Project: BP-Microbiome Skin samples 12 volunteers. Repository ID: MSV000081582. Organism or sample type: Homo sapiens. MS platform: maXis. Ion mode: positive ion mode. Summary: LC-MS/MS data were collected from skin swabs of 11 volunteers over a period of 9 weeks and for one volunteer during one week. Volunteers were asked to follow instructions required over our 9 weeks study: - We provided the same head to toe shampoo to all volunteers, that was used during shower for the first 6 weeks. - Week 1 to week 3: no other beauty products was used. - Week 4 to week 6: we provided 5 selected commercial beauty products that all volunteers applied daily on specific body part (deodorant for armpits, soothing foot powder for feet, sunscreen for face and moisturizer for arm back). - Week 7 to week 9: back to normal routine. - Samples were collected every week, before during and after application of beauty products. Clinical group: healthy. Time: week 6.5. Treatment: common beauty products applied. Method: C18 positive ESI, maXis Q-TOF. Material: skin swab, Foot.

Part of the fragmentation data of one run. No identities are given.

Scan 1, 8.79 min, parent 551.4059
large, over 30% at m/z 542.8945, 540.4932, 538.0096, 535.4489, 531.6790, 528.9871, 528.0959, 514.4798, 507.1295, 503.3581, 478.7569, 409.3548, 404.0109, 387.2426, 386.3746, 349.2560, 330.7357, 327.1986, 261.2110, 250.2567, 233.2044, 223.1008, 217.9700, 214.1550, 184.8834, 175.0490, 173.1539, 158.9637, 101.0960, 87.0792, 81.0291.

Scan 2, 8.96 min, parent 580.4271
large, over 30% at m/z 580.4352, 572.4108, 233.1742, 185.1341, 173.1547, 117.0909, 115.1118.
medium, 5 to 30% at m/z 577.4194, 571.8592, 569.9356, 561.3920, 552.7588, 506.3555, 347.2787, 333.8777, 327.7599, 322.2704, 318.7000, 307.2495, 301.7306, 273.2079, 272.7031, 272.2010, 269.7164, 243.1725, 241.1983, 231.2384, 231.2015, 214.1569, 212.1803, 162.9131, 134.0898, 116.1133, 81.0327.

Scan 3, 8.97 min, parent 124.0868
large, over 30% at m/z 124.0869.
medium, 5 to 30% at m/z 124.0436, 123.9639, 123.1088, 123.0889.

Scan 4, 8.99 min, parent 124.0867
large, over 30% at m/z 124.0869, 123.0910.
medium, 5 to 30% at m/z 124.0348, 123.9661, 123.0427.

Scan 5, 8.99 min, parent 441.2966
large, over 30% at m/z 421.3626, 415.8555, 413.3823, 401.8118, 395.8132, 381.3266, 369.2462, 347.7859, 331.0608, 315.1570, 306.9982, 304.8078, 303.0403, 296.1791, 288.8185, 283.1606, 269.8564, 264.8281, 257.8353, 241.9827, 192.8962, 190.9052, 189.0119, 184.8898, 172.9640, 154.9662, 149.1299, 148.9867, 147.0109, 129.0550, 118.0534, 113.1335, 96.9243, 87.0457.
medium, 5 to 30% at m/z 343.8157, 186.8916.

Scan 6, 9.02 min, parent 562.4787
large, over 30% at m/z 562.4864, 560.5291, 560.4313, 560.2242, 559.5217, 554.9246, 534.6626, 457.7486, 443.3141, 427.7734, 416.3304, 397.7460, 393.8110, 384.7781, 383.7220, 371.8525, 369.2542, 364.8970, 329.3055, 324.8905, 313.3389, 288.8256, 284.8180, 253.9940, 243.8482, 190.9274, 184.8915, 175.1568, 175.1358, 173.0976, 168.0401, 161.1341, 159.0364, 140.0688, 114.9466, 109.1019.

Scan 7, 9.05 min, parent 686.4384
large, over 30% at m/z 686.4412, 683.5989, 666.4620, 655.3873, 648.4792, 610.4042, 547.0526, 511.4182, 503.3358, 494.7517, 490.3002, 481.3136, 478.7482, 478.3655, 431.1681, 430.3883, 420.0990, 369.7854, 350.8404, 326.9505, 269.2104, 253.0539, 240.8679, 211.0957, 203.1199, 185.1349, 135.0815, 132.9917, 98.1022.
medium, 5 to 30% at m/z 580.7066, 552.7258, 546.6528, 399.7269, 364.9844, 280.8975, 186.9081.

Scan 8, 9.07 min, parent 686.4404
large, over 30% at m/z 686.4352.
medium, 5 to 30% at m/z 684.8566, 669.5236, 668.5672, 649.5826, 642.9801, 642.7355, 634.4767, 627.5156, 560.6614, 551.3241, 517.7039, 516.9487, 497.2615, 495.4191, 481.3785, 459.7443, 457.3825, 446.7315, 441.3737, 411.3518, 384.2125, 375.2487, 342.7292, 327.0724, 311.2975, 274.2073, 265.2520, 229.2021, 188.9163, 162.9078, 158.9611, 157.1267, 141.0751, 115.0744, 89.0566.

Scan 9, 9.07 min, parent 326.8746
large, over 30% at m/z 324.8938, 287.0611, 285.8734, 281.9043, 280.9105, 261.8988, 243.8852, 220.8674, 174.1216, 158.9662, 90.9760.
medium, 5 to 30% at m/z 159.9702, 159.1215.

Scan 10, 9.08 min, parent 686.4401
large, over 30% at m/z 686.4421.
medium, 5 to 30% at m/z 684.8571, 666.4875, 665.0565, 653.4445, 618.4410, 599.6321, 554.3159, 520.9660, 481.8719, 479.6663, 467.4542, 451.7585, 416.9593, 407.8558, 385.1447, 375.7574, 369.2159, 349.8691, 314.9561, 310.1798, 307.2458, 297.2786, 294.8978, 284.8124, 273.0467, 255.1485, 239.0295, 234.0734, 198.9118, 191.9120, 184.8834, 175.0121, 141.1295, 137.0548, 133.0857.

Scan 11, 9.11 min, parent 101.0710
large, over 30% at m/z 101.0704, 100.3519.
medium, 5 to 30% at m/z 100.0932.

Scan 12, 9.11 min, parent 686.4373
large, over 30% at m/z 686.4435.
medium, 5 to 30% at m/z 683.5739, 666.4695, 665.4318, 643.4427, 628.4337, 554.3402, 540.8221, 528.2977, 525.8149, 506.6826, 489.4956, 459.7419, 445.3135, 395.8815, 388.7586, 374.7260, 352.7947, 335.2852, 332.8218, 310.2889, 291.1619, 286.8362, 260.8838, 255.1520, 226.9510, 221.1427, 209.1882, 208.9152, 199.1478, 190.9029, 176.9454, 155.1745, 133.0882, 117.0923, 99.1131.

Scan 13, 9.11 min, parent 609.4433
large, over 30% at m/z 609.4461, 606.9738, 600.9286, 487.3209, 301.2253, 233.1743, 232.1979, 231.2005, 176.1398, 173.1841, 173.1530, 159.1394, 117.0878, 115.1119.
medium, 5 to 30% at m/z 607.4711, 601.4210, 599.4676, 585.9167, 446.3419, 441.2870, 406.3243, 405.3111, 339.8324, 313.1991, 299.7245, 293.9466, 282.1987, 270.2262, 269.7199, 223.0982, 184.8932, 175.1386, 160.1467, 119.0862, 101.0981.

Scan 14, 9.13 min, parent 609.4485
large, over 30% at m/z 609.4419, 173.1522, 117.0890, 116.1153, 115.1131.
medium, 5 to 30% at m/z 607.9459, 607.5538, 600.8156, 598.4590, 543.3854, 536.0930, 504.6701, 481.8587, 442.7449, 424.7321, 397.2822, 371.2355, 345.2550, 330.7505, 301.2208, 291.2190, 272.2057, 270.2257, 269.7185, 262.2047, 258.1197, 234.1779, 233.1719, 215.1602, 173.1865, 157.1193, 140.0688.

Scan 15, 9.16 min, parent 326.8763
large, over 30% at m/z 309.2034, 305.2000, 304.6896, 291.1881, 280.9070, 267.1331, 263.9003, 248.2476, 191.8539, 184.9129, 159.9701, 158.9647, 90.9740.
medium, 5 to 30% at m/z 262.8969, 236.9530, 200.9551.

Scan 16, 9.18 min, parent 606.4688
large, over 30% at m/z 597.9556, 368.2654, 308.2467, 298.7371, 256.9489, 214.1566, 173.1538, 117.0898, 115.1129.
medium, 5 to 30% at m/z 606.4644, 600.9276, 600.4405, 597.8809, 467.3639, 395.0348, 356.7819, 330.2368, 327.7679, 301.7200, 301.2161, 289.2412, 285.8198, 272.2064, 269.7317, 249.0065, 243.1793, 231.1923, 228.2041, 228.1381, 200.9582, 174.1582, 159.1367, 137.1107, 134.9983, 115.0771, 101.1025.

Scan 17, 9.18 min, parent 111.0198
large, over 30% at m/z 97.0087.

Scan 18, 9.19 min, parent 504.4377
large, over 30% at m/z 504.4412, 502.4396, 502.3861, 501.3770, 491.4407, 487.8205, 462.7682, 444.8220, 433.7642, 421.0284, 393.8227, 377.1961, 370.8449, 368.7920, 334.8044, 321.7092, 308.8368, 291.9489, 290.8019, 284.8091, 268.8191, 267.0944, 252.8774, 207.0313, 203.0660, 185.8848, 184.8873, 181.0703, 180.8697, 158.9336.
medium, 5 to 30% at m/z 471.3217, 461.1872, 361.7821, 336.8006, 289.9652, 272.8627.

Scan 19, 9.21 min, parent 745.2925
large, over 30% at m/z 233.1783, 175.1338, 117.0892.
medium, 5 to 30% at m/z 737.5000, 702.4802, 695.9987, 606.5248, 525.3583, 506.3299, 505.3347, 485.3560, 447.2970, 439.2965, 391.4199, 388.0181, 379.0129, 366.9428, 345.9165, 337.2315, 329.9262, 305.2212, 291.2241, 273.1944, 250.2013, 234.1737, 224.1710, 200.8595, 196.1319, 195.1486, 176.1357, 159.1433, 157.1213, 115.0748, 108.1054, 108.0846, 99.0790.

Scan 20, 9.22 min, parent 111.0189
large, over 30% at m/z 98.0057, 97.0104.
medium, 5 to 30% at m/z 109.0104.

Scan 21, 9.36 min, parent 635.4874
large, over 30% at m/z 635.4816, 633.4327, 630.4565, 629.9510, 627.4833, 626.9716, 618.4597, 446.3319, 401.7318, 328.2668, 301.7264, 301.2121, 299.2453, 298.7435, 284.8220, 272.1955, 269.7418, 269.7155, 267.1070, 261.2009, 243.1728, 241.2008, 233.1750, 232.2006, 231.1958, 214.1519, 187.1116, 185.1345, 174.1546, 173.1529, 139.1149, 117.0905, 115.1106, 115.0721.
medium, 5 to 30% at m/z 291.2235, 175.1296.

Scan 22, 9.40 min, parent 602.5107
large, over 30% at m/z 602.5101.
medium, 5 to 30% at m/z 584.4529, 566.5271, 563.3802, 483.2773, 464.7967, 452.7259, 446.7143, 438.3006, 436.8410, 435.9482, 432.8697, 412.3640, 411.3635, 409.2696, 392.2851, 385.3977, 385.3470, 360.2556, 358.3301, 352.8123, 343.8118, 332.3784, 317.1751, 295.0783, 294.2252, 284.8144, 283.2541, 264.8537, 243.1715, 226.9532, 209.8753, 200.8621, 175.9572, 166.1331, 99.0811.

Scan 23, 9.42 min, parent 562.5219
large, over 30% at m/z 562.5163, 545.5238, 425.8841, 399.8619, 394.8226, 324.2959, 310.8349, 280.2647, 226.9500, 190.8971, 158.9617, 151.1567.
medium, 5 to 30% at m/z 560.4152, 559.5233, 524.6523, 495.0876, 492.7196, 487.2850, 472.7298, 394.8807, 384.9886, 352.8987, 352.8128, 346.8600, 323.9237, 298.9158, 282.3285, 263.2390, 243.1719, 227.9549, 221.9176, 184.8861, 163.0703, 140.0688, 132.9893, 90.9768.

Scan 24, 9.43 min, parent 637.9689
large, over 30% at m/z 637.9667, 636.4437, 636.0258, 635.9841, 635.4751, 633.4365, 629.4402, 628.4730, 572.7581, 465.3509, 454.7383, 442.7411, 437.1911, 380.8771, 365.2872, 352.8766, 331.2494, 311.2278, 301.2198, 299.2461, 290.7276, 286.8123, 285.2691, 272.1968, 270.2259, 269.2497, 268.8813, 244.1620, 243.1907, 233.1802, 231.1927, 188.0051, 185.1386, 173.1523, 115.1095, 81.0274.

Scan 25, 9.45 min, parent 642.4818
large, over 30% at m/z 642.4734, 640.4359, 639.1279, 597.4780, 593.6551, 576.6707, 574.4769, 505.3048, 503.9339, 486.2810, 484.3409, 483.8642, 467.4116, 467.3299, 445.3131, 404.9266, 380.7878, 365.7864, 353.2838, 337.7538, 290.2431, 284.8059, 275.1978, 272.2000, 270.1442, 269.8274, 255.2280, 243.2279, 215.1396, 214.1510, 214.0783, 211.1593, 201.1021, 168.0815, 161.0964, 117.0943.

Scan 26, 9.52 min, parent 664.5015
large, over 30% at m/z 661.5397, 611.6627, 596.4727, 562.3959, 513.8446, 467.3085, 414.8150, 362.9342, 351.2206, 327.7708, 323.2303, 322.9265, 305.2145, 273.2047, 270.2195, 269.7164, 254.1716, 243.1772, 242.1966, 241.2169, 233.1803, 227.2367, 227.1994, 227.1665, 226.9525, 216.9266, 214.1538, 195.1228, 185.1350, 159.1318, 158.9621, 158.1203, 132.9826, 117.0905, 115.1114, 101.0980.

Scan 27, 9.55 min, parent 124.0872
large, over 30% at m/z 124.0869, 123.9652.
medium, 5 to 30% at m/z 124.1067, 124.0378, 123.0910.

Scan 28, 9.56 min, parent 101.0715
large, over 30% at m/z 101.0715, 93.7855.

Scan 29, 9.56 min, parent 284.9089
large, over 30% at m/z 279.9096, 261.8959, 256.8885, 251.1696, 249.1918, 239.1864, 239.1249, 221.0656, 220.8706, 216.9528, 216.9254, 204.8831, 116.9782, 90.9768, 80.9477.
medium, 5 to 30% at m/z 280.9075, 248.2105.

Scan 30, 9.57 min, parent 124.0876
large, over 30% at m/z 124.0865.
medium, 5 to 30% at m/z 124.0466, 123.9885, 123.9642.

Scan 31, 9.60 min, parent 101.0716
large, over 30% at m/z 101.0693.

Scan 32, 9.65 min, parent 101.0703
large, over 30% at m/z 101.0719.
medium, 5 to 30% at m/z 101.2100.

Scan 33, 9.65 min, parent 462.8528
large, over 30% at m/z 449.3872, 296.8573, 265.2103, 228.9556, 226.9510, 186.8918, 184.8970, 183.2056, 175.0332, 158.9638, 156.9550, 151.0957, 128.9513, 123.9442, 90.9762.
medium, 5 to 30% at m/z 418.7881, 381.2845, 373.2263, 352.8167, 316.8501, 300.8024, 294.9287, 256.9618, 252.8769, 244.8458, 227.9521, 135.0006.

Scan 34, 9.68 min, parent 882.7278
large, over 30% at m/z 882.7202, 880.9688, 880.8546, 880.5989, 880.2765, 879.9420, 860.2847, 843.5741, 838.1036, 815.5876, 812.1792, 733.8254, 552.4974, 514.1918, 462.4225, 380.7454, 343.7870, 342.8734, 341.2006, 315.1965, 310.8844, 301.2130, 295.8959, 283.2950, 268.8651, 233.1955, 231.0633, 228.1984, 227.2055, 226.9509, 186.1318, 173.1579, 146.1266, 145.1216, 145.0773, 115.0767.

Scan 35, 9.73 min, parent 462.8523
large, over 30% at m/z 363.3421, 346.7901, 337.9914, 336.1592, 326.8766, 324.9159, 265.1942, 226.9525, 184.9782, 183.2148, 181.9517, 158.9663, 85.1019.
medium, 5 to 30% at m/z 447.4006, 438.1478, 423.8072, 394.8259, 393.0346, 389.1308, 387.1190, 364.0510, 359.1406, 331.9337, 295.0996, 294.9313, 294.1783, 284.8161, 256.9619, 247.9789, 224.9219, 216.9237, 195.2117, 195.1506, 171.9931, 127.1540, 90.9767.

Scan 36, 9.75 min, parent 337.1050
large, over 30% at m/z 337.1090, 335.2232, 321.3175, 319.2789, 190.8973, 182.0643, 174.1088, 168.0351, 167.9218, 135.0007, 115.0724, 101.0581.

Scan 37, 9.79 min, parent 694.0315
large, over 30% at m/z 694.0308, 691.1308, 689.9972, 685.0103, 679.4323, 675.7583, 629.3757, 628.8173, 511.2705, 498.0519, 488.7745, 483.3049, 480.3900, 478.7531, 447.1190, 445.2756, 408.7602, 354.8176, 350.8036, 347.2827, 330.2464, 328.2606, 288.9814, 284.8116, 271.1517, 270.2294, 269.7245, 247.1908, 226.9479, 216.9237, 214.1570, 190.8974, 173.1544, 117.0906, 115.1127, 101.0921.

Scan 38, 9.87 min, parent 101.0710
large, over 30% at m/z 101.0713.
medium, 5 to 30% at m/z 96.2698.

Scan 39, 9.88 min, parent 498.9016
large, over 30% at m/z 362.9301, 226.9539.
medium, 5 to 30% at m/z 497.2440, 496.4198, 496.3711, 461.2426, 455.3315, 454.8269, 451.3571, 430.1118, 362.7810, 333.1876, 310.8663, 295.0958, 294.9401, 284.8210, 260.8576, 252.8862, 208.8889, 185.8902, 184.9806, 184.8914, 182.8912, 173.1603, 163.9065, 158.9645, 158.8634, 155.1297, 147.9090, 96.0125, 90.9743, 80.9468.

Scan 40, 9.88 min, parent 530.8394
large, over 30% at m/z 226.9524, 158.9636.
medium, 5 to 30% at m/z 504.9246, 493.0858, 487.2717, 465.7364, 422.8209, 417.8730, 404.7422, 362.9362, 352.8053, 347.7787, 336.9976, 334.8916, 329.2332, 326.8605, 322.8083, 268.9625, 252.8735, 239.1554, 230.2357, 227.9579, 215.7830, 190.9190, 140.0711, 90.9769.
